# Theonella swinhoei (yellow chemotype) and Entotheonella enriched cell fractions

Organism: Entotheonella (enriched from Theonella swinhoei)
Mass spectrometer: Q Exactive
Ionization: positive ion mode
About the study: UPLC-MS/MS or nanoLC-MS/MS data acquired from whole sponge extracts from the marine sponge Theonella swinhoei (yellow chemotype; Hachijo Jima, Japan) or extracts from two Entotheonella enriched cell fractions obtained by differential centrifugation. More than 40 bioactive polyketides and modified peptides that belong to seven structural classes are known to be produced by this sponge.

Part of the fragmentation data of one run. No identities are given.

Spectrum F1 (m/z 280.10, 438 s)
90.948[34]
118.943[153]
130.159[55]
136.953[156]
149.023[999]
150.027[98]
160.989[376]
177.005[34]
179.000[953]
180.003[64]
197.011[39]

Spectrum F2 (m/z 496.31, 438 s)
105.034[55]
113.060[498]
133.086[303]
151.112[125]
167.070[60]
179.107[230]
195.102[164]
197.117[948]
198.121[118]
199.169[150]
239.128[388]
240.131[83]
241.143[999]
242.147[168]

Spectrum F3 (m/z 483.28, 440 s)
113.060[999]
114.063[73]
133.086[126]
157.084[33]
481.262[195]

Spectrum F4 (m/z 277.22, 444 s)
81.001[207]
109.032[248]
123.048[39]
149.023[999]
151.078[41]
161.099[31]
177.005[62]
193.126[37]
249.188[56]

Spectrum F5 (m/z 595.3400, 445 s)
167.056[75]
225.112[159]
239.095[143]
285.009[381]
286.010[124]
287.007[90]
299.061[178]
300.062[66]
303.020[67]
355.070[171]
356.070[93]
357.068[63]
418.995[60]
593.314[999]

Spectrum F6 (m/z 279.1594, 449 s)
57.071[170]
81.001[171]
90.948[34]
109.032[176]
118.943[243]
136.953[202]
149.023[999]
150.027[92]
160.990[251]
177.005[32]
179.000[569]
180.003[35]

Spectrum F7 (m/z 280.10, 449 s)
118.943[65]
130.159[39]
136.953[65]
149.023[999]
150.027[99]
160.990[159]
179.000[408]
180.003[30]

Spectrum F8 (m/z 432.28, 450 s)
98.985[999]
113.060[47]
119.086[402]
133.086[450]
135.081[195]
175.076[62]
177.091[50]
177.112[93]
195.102[127]
208.953[77]
210.950[62]
239.128[289]
240.131[43]
344.976[47]

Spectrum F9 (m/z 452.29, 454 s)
98.985[169]
113.060[333]
133.086[247]
151.112[105]
177.091[84]
179.107[208]
195.102[373]
197.117[999]
198.121[125]
199.169[72]
239.128[812]
240.131[165]
241.143[989]
242.147[168]

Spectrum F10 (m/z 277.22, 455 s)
81.001[202]
109.032[240]
123.048[40]
149.023[999]
151.079[38]
161.099[30]
177.005[40]
193.126[40]
249.188[55]

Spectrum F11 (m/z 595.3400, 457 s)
163.075[160]
167.056[178]
225.112[767]
239.095[399]
285.009[999]
286.010[332]
287.007[259]
299.061[457]
300.062[155]
355.070[460]
356.070[250]
357.068[183]
418.995[147]
593.315[483]

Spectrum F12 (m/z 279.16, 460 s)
57.071[183]
81.001[172]
109.032[182]
118.943[182]
136.953[173]
149.023[999]
150.027[90]
160.990[188]
179.000[458]

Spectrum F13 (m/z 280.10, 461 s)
118.943[109]
136.953[106]
149.023[999]
150.027[105]
160.990[323]
179.000[707]
180.003[51]

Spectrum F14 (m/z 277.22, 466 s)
81.001[208]
109.032[264]
123.048[41]
149.023[999]
151.079[43]
161.099[30]
177.005[37]
193.126[40]
249.188[60]

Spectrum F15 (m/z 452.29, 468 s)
98.985[72]
113.060[231]
133.086[136]
151.112[85]
177.091[73]
179.107[202]
195.102[295]
196.105[45]
197.117[831]
198.121[119]
239.128[618]
240.131[114]
241.143[999]
242.147[171]

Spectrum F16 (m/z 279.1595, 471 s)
57.071[179]
81.001[187]
109.032[186]
118.943[164]
123.048[30]
136.953[153]
149.023[999]
150.027[102]
160.989[162]
179.000[397]

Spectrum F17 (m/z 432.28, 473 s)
98.985[999]
106.052[43]
119.086[310]
133.086[501]
135.080[129]
175.075[65]
177.091[55]
177.112[92]
195.102[129]
201.091[50]
208.953[89]
210.950[75]
239.128[298]
344.976[43]

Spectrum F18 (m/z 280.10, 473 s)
118.943[98]
136.953[99]
149.023[999]
150.027[97]
160.989[291]
179.000[633]
180.003[48]

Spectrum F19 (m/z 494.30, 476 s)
113.060[240]
133.086[258]
149.096[58]
151.112[96]
169.123[47]
177.091[95]
177.112[52]
179.107[214]
195.102[407]
196.105[47]
197.117[790]
239.128[912]
240.131[144]
241.143[999]

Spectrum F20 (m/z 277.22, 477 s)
81.001[203]
109.032[252]
123.048[45]
149.023[999]
151.079[43]
177.005[32]
193.126[39]
249.188[59]

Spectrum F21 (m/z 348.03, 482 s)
89.060[45]
98.985[999]
113.060[82]
174.992[211]
176.989[187]
197.117[33]
252.997[39]
272.982[33]

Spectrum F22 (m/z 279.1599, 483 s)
57.071[188]
81.001[183]
90.948[30]
109.032[192]
118.943[212]
130.159[48]
136.953[174]
149.023[999]
150.027[98]
160.990[212]
179.000[492]

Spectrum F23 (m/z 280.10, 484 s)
118.943[100]
130.159[42]
136.953[107]
149.023[999]
150.027[101]
160.990[304]
179.000[682]
180.003[48]

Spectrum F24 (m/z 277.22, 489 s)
81.001[208]
109.032[251]
123.048[42]
149.023[999]
151.079[44]
177.005[48]
193.125[40]
249.188[60]

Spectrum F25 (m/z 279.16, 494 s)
57.071[180]
81.001[183]
90.948[33]
109.032[183]
118.943[261]
136.953[216]
149.023[999]
150.027[102]
151.078[31]
160.990[248]
179.000[572]
180.003[40]

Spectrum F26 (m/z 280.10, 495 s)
116.144[30]
118.943[130]
130.159[71]
136.953[121]
149.023[999]
150.027[102]
160.990[319]
177.005[34]
179.000[819]
180.003[58]

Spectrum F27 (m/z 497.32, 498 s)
113.060[231]
133.086[131]
151.112[116]
169.122[52]
173.060[62]
179.107[220]
195.102[75]
196.105[59]
197.117[805]
198.121[109]
239.128[166]
240.131[203]
241.143[999]
242.147[156]

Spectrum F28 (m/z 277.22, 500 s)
81.001[201]
109.032[239]
123.048[36]
149.023[999]
151.078[43]
177.005[43]
193.126[36]
249.188[60]

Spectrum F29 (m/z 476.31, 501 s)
113.060[41]
121.101[69]
133.086[219]
149.096[115]
167.107[48]
175.076[49]
177.091[190]
177.112[37]
193.122[37]
195.102[359]
196.105[43]
239.128[999]
240.131[140]

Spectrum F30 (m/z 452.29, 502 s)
98.985[149]
105.044[171]
106.052[230]
113.060[333]
133.086[294]
151.112[96]
167.070[143]
179.107[200]
197.117[999]
198.121[130]
199.169[56]
241.143[876]
242.147[144]
280.139[58]

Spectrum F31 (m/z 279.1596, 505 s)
57.071[189]
81.001[184]
90.948[42]
109.032[185]
118.943[267]
123.048[30]
136.953[234]
149.023[999]
150.027[104]
160.990[264]
177.005[32]
179.000[632]
180.003[42]

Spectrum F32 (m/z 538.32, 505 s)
113.060[205]
133.086[210]
151.112[103]
167.056[289]
179.107[181]
195.102[363]
197.117[757]
239.128[958]
240.131[155]
241.143[999]
299.062[908]
300.062[329]
301.059[221]
344.976[183]

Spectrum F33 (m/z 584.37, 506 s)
133.086[212]
149.096[42]
151.112[107]
177.091[61]
177.112[62]
179.107[210]
195.102[151]
197.117[659]
198.121[86]
199.169[52]
239.128[519]
240.131[95]
241.143[999]
242.147[158]

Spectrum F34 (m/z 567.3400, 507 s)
133.086[310]
151.112[220]
177.091[101]
179.107[292]
195.102[138]
197.117[568]
225.112[94]
239.128[541]
240.131[102]
241.143[999]
242.147[167]
425.828[142]
443.839[83]
565.260[129]

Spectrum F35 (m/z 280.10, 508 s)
118.943[84]
130.159[34]
136.953[90]
149.023[999]
150.027[98]
160.990[216]
179.000[562]
180.003[42]

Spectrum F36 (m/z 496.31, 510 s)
113.060[226]
123.117[33]
133.086[125]
151.112[116]
169.122[46]
177.112[32]
179.107[233]
195.102[58]
197.117[923]
198.121[123]
199.169[32]
239.128[124]
241.143[999]
242.147[166]

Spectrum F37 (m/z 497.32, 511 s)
103.076[31]
106.052[35]
113.060[257]
133.086[129]
151.112[127]
169.122[52]
173.060[100]
179.107[242]
180.110[30]
197.117[928]
198.121[124]
199.169[45]
241.143[999]
242.147[170]

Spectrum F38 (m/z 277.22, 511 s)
81.001[210]
109.032[251]
123.048[41]
149.023[999]
151.078[44]
177.005[46]
193.125[41]
249.188[60]

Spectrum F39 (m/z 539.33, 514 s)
113.060[149]
133.086[183]
167.056[96]
177.091[111]
179.107[160]
195.102[351]
197.117[606]
239.128[999]
240.131[152]
241.143[878]
242.146[105]
299.061[249]
300.062[196]
301.059[159]

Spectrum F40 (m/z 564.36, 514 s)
121.102[54]
133.086[439]
149.096[107]
175.075[290]
177.091[158]
177.112[116]
195.102[249]
201.091[59]
219.102[95]
239.128[999]
240.131[124]
425.827[174]
443.838[87]
481.818[114]

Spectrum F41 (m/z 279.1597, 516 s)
57.071[182]
81.001[179]
109.032[179]
118.943[180]
136.953[168]
149.023[999]
150.027[100]
151.079[32]
160.990[177]
179.000[443]

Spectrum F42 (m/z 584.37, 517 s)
133.086[196]
149.096[40]
151.112[108]
169.122[41]
177.091[68]
177.112[44]
179.107[218]
195.102[177]
197.117[663]
198.120[83]
239.128[561]
240.131[100]
241.143[999]
242.147[147]

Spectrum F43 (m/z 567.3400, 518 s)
123.117[68]
133.086[287]
151.112[185]
177.091[99]
179.107[306]
195.102[160]
197.117[613]
198.121[84]
239.128[599]
240.131[119]
241.143[999]
242.147[160]
425.827[99]
565.260[95]

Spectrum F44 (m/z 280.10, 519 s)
118.943[100]
130.159[53]
136.953[113]
149.023[999]
150.027[99]
160.990[259]
179.000[717]
180.003[46]

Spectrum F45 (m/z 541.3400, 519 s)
113.060[201]
133.086[139]
151.112[98]
169.122[43]
173.060[47]
179.107[213]
195.102[86]
196.105[71]
197.117[666]
198.121[87]
239.128[233]
240.131[253]
241.143[999]
242.147[165]

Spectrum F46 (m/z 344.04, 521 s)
89.060[120]
98.985[999]
116.995[31]
133.086[50]
174.992[151]

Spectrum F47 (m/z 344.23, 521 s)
89.060[111]
98.985[999]
133.086[81]
174.992[389]
176.989[79]
251.000[54]
252.997[32]

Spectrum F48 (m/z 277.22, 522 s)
81.001[204]
109.032[247]
123.048[40]
149.023[999]
151.079[47]
161.099[33]
177.005[34]
193.126[43]
249.188[61]

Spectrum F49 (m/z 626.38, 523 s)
133.086[204]
149.096[60]
151.112[113]
177.091[111]
177.112[50]
179.107[226]
195.102[262]
197.117[583]
225.043[56]
239.096[53]
239.128[917]
240.131[149]
241.143[999]
285.169[43]

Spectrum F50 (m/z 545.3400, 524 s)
113.060[459]
114.064[37]
121.065[45]
124.081[31]
133.086[299]
173.060[143]
175.075[191]
177.112[77]
219.102[74]
349.183[34]
543.278[999]

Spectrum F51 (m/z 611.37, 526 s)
133.086[233]
167.056[212]
179.107[248]
197.117[387]
239.095[576]
239.127[443]
241.143[784]
285.009[848]
286.010[239]
299.061[591]
355.070[999]
356.070[410]
357.068[230]
418.995[246]

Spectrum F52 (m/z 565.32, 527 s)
121.103[59]
133.086[312]
149.096[92]
151.112[140]
169.122[51]
177.092[157]
177.113[71]
179.107[232]
193.122[50]
195.102[260]
197.117[453]
239.128[999]
240.131[164]
241.143[827]

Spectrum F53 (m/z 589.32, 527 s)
133.086[134]
146.096[14]
173.060[71]
175.075[77]
177.113[33]
217.086[17]
219.101[39]
241.143[14]
587.304[446]
589.320[999]

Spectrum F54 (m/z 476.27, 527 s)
105.034[95]
106.052[846]
113.060[266]
133.086[999]
134.089[79]
167.055[97]
167.070[307]
175.075[316]
177.112[177]
185.081[119]
225.043[138]
239.095[147]
239.127[110]
299.062[130]

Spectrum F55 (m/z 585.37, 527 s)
133.086[176]
151.112[114]
169.122[43]
173.060[111]
177.112[47]
179.107[219]
195.102[47]
197.117[625]
198.121[89]
199.169[43]
239.128[138]
240.131[124]
241.143[999]
242.147[167]

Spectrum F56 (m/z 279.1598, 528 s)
57.071[176]
81.001[182]
90.948[39]
109.032[187]
118.943[273]
130.159[31]
136.953[239]
149.023[999]
150.027[102]
160.990[276]
177.005[31]
179.000[657]
180.003[47]

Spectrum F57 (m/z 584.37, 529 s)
133.086[188]
149.096[51]
151.112[111]
169.122[44]
177.091[91]
177.112[50]
179.107[196]
195.102[217]
197.117[626]
198.121[88]
239.128[757]
240.131[144]
241.143[999]
242.147[162]

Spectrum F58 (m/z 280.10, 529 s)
90.948[32]
113.060[30]
118.943[135]
130.159[70]
136.953[148]
149.023[999]
150.027[101]
160.990[360]
177.005[37]
179.000[935]
180.003[68]
197.011[36]

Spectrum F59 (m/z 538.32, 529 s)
113.060[142]
133.086[102]
149.045[46]
151.112[86]
167.056[107]
179.107[191]
195.102[76]
197.117[712]
239.128[214]
241.143[999]
299.061[358]
300.062[134]
301.059[76]
344.976[73]

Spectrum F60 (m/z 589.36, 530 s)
125.000[32]
133.086[300]
146.096[34]
173.060[142]
175.075[169]
177.112[58]
214.086[31]
219.102[77]
241.143[30]
587.304[999]

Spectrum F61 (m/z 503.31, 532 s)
105.034[271]
113.060[859]
114.063[137]
133.086[999]
134.089[77]
167.055[163]
167.070[147]
175.075[381]
177.113[165]
201.091[80]
219.101[138]
299.062[151]
418.995[341]
501.268[558]

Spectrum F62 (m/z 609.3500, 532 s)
133.086[227]
167.056[192]
179.107[138]
197.117[252]
225.043[114]
239.095[537]
239.128[489]
241.143[489]
285.009[734]
299.061[526]
303.020[144]
355.070[999]
356.070[256]
418.995[239]

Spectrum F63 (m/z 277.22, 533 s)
81.001[209]
109.032[252]
123.048[38]
149.023[999]
151.078[41]
177.005[53]
193.126[41]
249.188[53]

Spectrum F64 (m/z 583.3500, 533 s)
133.086[150]
149.096[69]
151.112[60]
177.091[112]
177.112[40]
179.107[111]
195.102[300]
196.105[50]
197.117[360]
239.128[999]
240.131[180]
241.143[579]
242.147[71]
283.154[45]

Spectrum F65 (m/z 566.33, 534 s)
121.101[51]
133.086[137]
149.096[113]
151.112[89]
167.107[46]
177.091[161]
179.107[153]
193.122[55]
195.102[253]
197.117[268]
239.128[999]
240.131[173]
241.143[518]
242.147[69]

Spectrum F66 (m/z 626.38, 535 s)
133.086[207]
149.096[72]
151.112[103]
169.122[40]
177.091[110]
177.112[56]
179.107[197]
195.102[265]
196.105[39]
197.117[560]
239.128[999]
240.131[156]
241.143[944]
285.169[37]

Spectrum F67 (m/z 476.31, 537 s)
105.034[125]
106.052[987]
113.060[285]
133.086[999]
167.070[805]
168.074[86]
175.075[307]
177.112[190]
185.081[132]
219.102[86]
225.043[109]
239.095[99]
239.127[112]
299.062[104]

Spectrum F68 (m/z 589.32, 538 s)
133.086[40]
173.060[26]
175.075[23]
587.304[569]
589.319[999]

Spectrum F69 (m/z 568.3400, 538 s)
123.117[60]
133.086[123]
151.112[195]
169.122[65]
179.107[318]
180.110[44]
195.101[48]
197.117[519]
198.120[85]
239.128[177]
240.131[144]
241.143[999]
242.147[170]

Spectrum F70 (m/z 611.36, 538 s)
133.086[197]
167.056[219]
179.107[223]
197.117[413]
239.095[554]
239.127[514]
241.143[848]
285.009[914]
286.010[240]
299.061[573]
355.070[999]
356.070[418]
357.068[256]
418.995[228]

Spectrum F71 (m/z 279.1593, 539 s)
57.071[184]
81.001[176]
90.948[42]
109.032[179]
118.943[313]
136.953[259]
149.023[999]
150.027[93]
160.990[319]
179.000[685]
180.003[44]

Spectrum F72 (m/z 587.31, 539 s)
133.086[76]
151.112[40]
152.115[16]
173.060[47]
175.075[31]
177.112[15]
179.107[63]
180.110[36]
197.117[161]
198.121[105]
241.143[255]
242.147[214]
243.149[27]
587.304[999]

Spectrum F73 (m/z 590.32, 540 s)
133.086[136]
173.060[33]
175.075[83]
177.112[26]
219.101[36]
393.210[19]
588.308[337]
590.322[999]

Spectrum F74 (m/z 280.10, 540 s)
118.943[119]
136.953[123]
149.023[999]
150.027[104]
160.990[307]
179.000[822]
180.003[63]
197.011[34]

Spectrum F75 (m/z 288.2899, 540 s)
57.071[297]
69.071[283]
71.086[250]
85.102[103]
88.076[161]
101.060[122]
106.087[390]
111.044[275]
111.117[256]
113.060[128]
119.086[173]
129.091[124]
157.086[159]
288.289[999]

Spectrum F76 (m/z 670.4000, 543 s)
151.112[124]
167.056[113]
177.091[122]
179.107[216]
195.102[233]
197.117[516]
225.043[94]
239.128[999]
240.131[144]
241.143[954]
285.009[82]
359.028[298]
360.029[285]
361.026[240]

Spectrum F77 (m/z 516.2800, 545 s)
113.060[217]
133.086[380]
167.070[521]
173.060[999]
174.063[127]
175.075[650]
177.112[82]
185.081[89]
201.091[131]
217.086[209]
219.102[177]
280.140[76]
302.153[129]
324.165[117]

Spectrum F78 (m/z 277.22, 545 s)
81.001[204]
109.032[248]
123.048[42]
149.023[999]
151.078[43]
177.005[60]
193.125[41]
249.188[59]

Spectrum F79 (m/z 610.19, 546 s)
133.086[182]
177.091[146]
179.107[162]
195.102[210]
197.117[309]
239.095[268]
239.128[999]
240.131[172]
241.143[662]
285.010[442]
299.062[279]
355.070[524]
356.070[182]
418.995[113]

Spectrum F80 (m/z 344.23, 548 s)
89.060[111]
98.985[999]
133.086[80]
174.992[396]
176.989[82]
251.000[55]
252.997[32]

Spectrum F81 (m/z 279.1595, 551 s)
57.071[181]
81.001[182]
90.948[31]
109.032[178]
118.943[209]
136.953[165]
149.023[999]
150.027[95]
151.078[31]
160.989[188]
179.000[443]
180.003[30]

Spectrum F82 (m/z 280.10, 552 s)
90.948[32]
113.060[30]
118.943[160]
130.159[38]
136.953[148]
149.023[970]
150.027[92]
160.990[393]
177.005[43]
179.000[999]
180.003[70]
197.011[34]

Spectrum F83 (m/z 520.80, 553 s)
113.060[88]
133.086[204]
149.045[142]
167.056[344]
167.071[201]
175.075[94]
225.043[84]
239.095[89]
299.061[999]
300.062[334]
301.059[228]
344.976[242]
345.976[92]
359.028[101]

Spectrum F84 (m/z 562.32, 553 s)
129.070[78]
133.086[572]
157.065[67]
167.070[75]
173.060[525]
174.063[96]
175.075[655]
176.079[93]
177.112[134]
201.091[999]
202.094[157]
217.086[122]
219.102[240]
547.312[55]

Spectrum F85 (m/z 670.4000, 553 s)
149.096[77]
151.112[95]
167.056[59]
177.091[115]
179.107[168]
195.102[235]
197.117[420]
239.128[999]
240.131[142]
241.143[776]
325.165[57]
359.028[151]
360.028[140]
361.026[128]

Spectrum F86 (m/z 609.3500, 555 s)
133.086[146]
151.112[155]
177.091[82]
179.107[257]
195.102[112]
197.117[439]
239.095[170]
239.128[545]
240.131[72]
241.143[999]
285.009[263]
299.061[156]
355.069[334]
356.071[82]

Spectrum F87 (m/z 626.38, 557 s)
133.086[106]
151.112[107]
169.122[36]
177.091[38]
177.112[32]
179.107[213]
195.102[96]
197.117[558]
239.128[360]
240.131[51]
241.143[999]
285.169[46]

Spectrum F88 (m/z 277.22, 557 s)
81.001[200]
109.032[247]
123.048[37]
149.023[999]
151.079[41]
177.005[59]
193.126[42]
249.188[54]

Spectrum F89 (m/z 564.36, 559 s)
133.086[999]
134.089[74]
167.070[259]
173.060[115]
175.076[833]
176.079[122]
177.112[250]
195.101[137]
197.116[100]
201.091[247]
219.102[298]
239.128[481]
241.143[100]
547.313[111]

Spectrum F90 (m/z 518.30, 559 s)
113.060[76]
133.086[198]
149.045[109]
167.056[307]
173.060[188]
175.075[232]
219.102[71]
239.095[96]
281.050[83]
299.061[999]
300.062[235]
344.976[268]
345.977[70]
359.028[111]

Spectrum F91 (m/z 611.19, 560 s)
133.086[99]
151.112[187]
179.107[292]
197.117[563]
198.121[66]
239.095[166]
239.128[99]
241.143[999]
242.147[163]
285.009[264]
286.010[70]
299.061[170]
355.070[280]
356.070[117]
